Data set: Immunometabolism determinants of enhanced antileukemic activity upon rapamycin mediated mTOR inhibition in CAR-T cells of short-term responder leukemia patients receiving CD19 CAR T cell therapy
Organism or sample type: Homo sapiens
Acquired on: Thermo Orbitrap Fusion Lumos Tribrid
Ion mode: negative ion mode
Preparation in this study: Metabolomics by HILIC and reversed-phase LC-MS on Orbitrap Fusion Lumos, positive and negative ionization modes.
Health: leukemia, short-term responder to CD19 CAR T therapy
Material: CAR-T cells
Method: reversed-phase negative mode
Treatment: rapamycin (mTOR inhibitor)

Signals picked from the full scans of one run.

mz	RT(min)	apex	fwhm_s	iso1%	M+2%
256.985	16.20	4.0e5	109	-	-
591.048	16.20	2.2e5	6	-	-
575.035	16.20	1.8e5	4	-	-
390.984	16.24	2.0e5	3	-	-
609.018	16.26	2.3e5	6	-	-
621.038	16.29	1.8e5	6	-	-
591.572	16.30	3.0e5	11	-	-
765.034	16.30	2.1e5	6	-	-
486.983	16.30	1.9e5	4	-	-
615.008	16.31	4.0e5	102	-	-
743.032	16.32	3.5e5	33	-	-
581.044	16.32	2.5e5	6	-	-
309.174	16.33	4.5e5	19	-	-
366.983	16.33	4.2e5	93	-	-
277.010	16.33	2.4e5	6	-	-
623.016	16.33	2.3e5	5	-	-
286.976	16.33	2.2e5	3	-	-
421.030	16.34	3.0e5	77	-	-
635.016	16.34	2.7e5	17	-	-
327.025	16.34	2.2e5	4	-	-
757.045	16.34	2.2e5	3	-	-
313.079	16.36	6.6e5	4	-	-
655.159	16.36	5.2e5	4	52	-
693.036	16.36	3.0e5	15	-	-
239.060	16.36	2.9e5	4	-	-
392.005	16.36	2.6e5	20	-	-
165.041	16.37	5.4e5	4	-	-
605.026	16.37	2.6e5	12	-	-
236.979	16.37	2.4e5	7	-	-
390.984	16.37	2.2e5	7	-	-
338.989	16.38	6.6e5	106	-	-
258.981	16.38	4.1e5	69	-	-
637.011	16.38	3.6e5	84	-	-
441.036	16.38	2.8e5	6	-	-
747.044	16.38	2.5e5	10	-	-
317.023	16.38	2.3e5	3	-	-
709.034	16.38	2.1e5	6	-	-
416.981	16.39	2.3e5	6	-	-
667.022	16.39	2.2e5	4	-	-
552.993	16.39	2.1e5	5	-	-
609.018	16.40	2.4e5	4	-	-
327.025	16.41	2.4e5	8	-	-
180.989	16.42	2.7e5	23	-	-
238.072	16.42	2.5e5	8	-	-
775.038	16.42	2.2e5	9	-	-
569.005	16.42	2.2e5	9	-	-
456.017	16.43	2.1e5	4	-	-
595.002	16.44	2.3e5	6	-	-
224.997	16.44	2.1e5	9	-	-
497.421	16.46	2.6e5	9	-	-
330.982	16.47	3.1e5	40	-	-
523.040	16.47	2.5e5	12	-	-
334.977	16.47	2.3e5	26	-	-
747.042	16.47	2.1e5	4	-	-
579.009	16.48	3.2e5	36	-	-
474.983	16.48	2.4e5	7	-	-
294.183	16.49	4.7e5	29	-	-
328.986	16.49	4.0e5	56	-	-
294.983	16.49	3.4e5	67	-	-
340.203	16.49	3.3e5	21	-	-
320.980	16.49	3.2e5	34	-	-
761.023	16.49	2.5e5	10	-	-
565.031	16.49	2.4e5	6	-	-
340.985	16.50	4.4e5	77	-	-
515.034	16.50	2.3e5	21	-	-
375.026	16.50	1.9e5	3	-	-
613.013	16.51	3.9e5	38	-	-
423.027	16.51	2.6e5	19	-	-
562.995	16.51	2.2e5	17	-	-
504.993	16.52	2.8e5	35	-	-
377.004	16.53	7.1e5	91	-	-
298.994	16.53	6.3e5	93	-	-
521.006	16.53	5.8e5	74	-	-
348.992	16.53	5.5e5	108	-	-
360.992	16.53	5.4e5	94	-	-
595.022	16.53	5.2e5	63	-	-
519.009	16.53	4.4e5	82	-	-
282.981	16.53	3.9e5	86	-	-
550.996	16.53	3.9e5	89	-	-
208.984	16.53	2.9e5	40	-	-
441.036	16.53	2.3e5	12	-	-
495.008	16.54	6.8e5	104	-	-
527.034	16.54	4.8e5	102	-	-
579.027	16.55	6.6e5	115	-	-
478.996	16.55	6.2e5	72	-	-
325.010	16.55	5.6e5	99	-	-
593.025	16.55	3.9e5	34	-	-
492.993	16.55	3.6e5	59	-	-
599.035	16.55	3.4e5	53	-	-
227.054	16.55	2.5e5	10	-	-
793.028	16.55	2.1e5	6	-	-
466.021	16.55	2.0e5	5	-	-
382.995	16.56	7.3e5	74	-	-
517.031	16.56	5.8e5	93	-	-
414.984	16.56	4.0e5	54	-	-
536.999	16.56	3.5e5	47	-	-
635.016	16.56	3.2e5	17	-	-
632.999	16.56	3.0e5	6	-	-
603.009	16.56	3.0e5	52	-	-
421.030	16.56	2.8e5	27	-	-
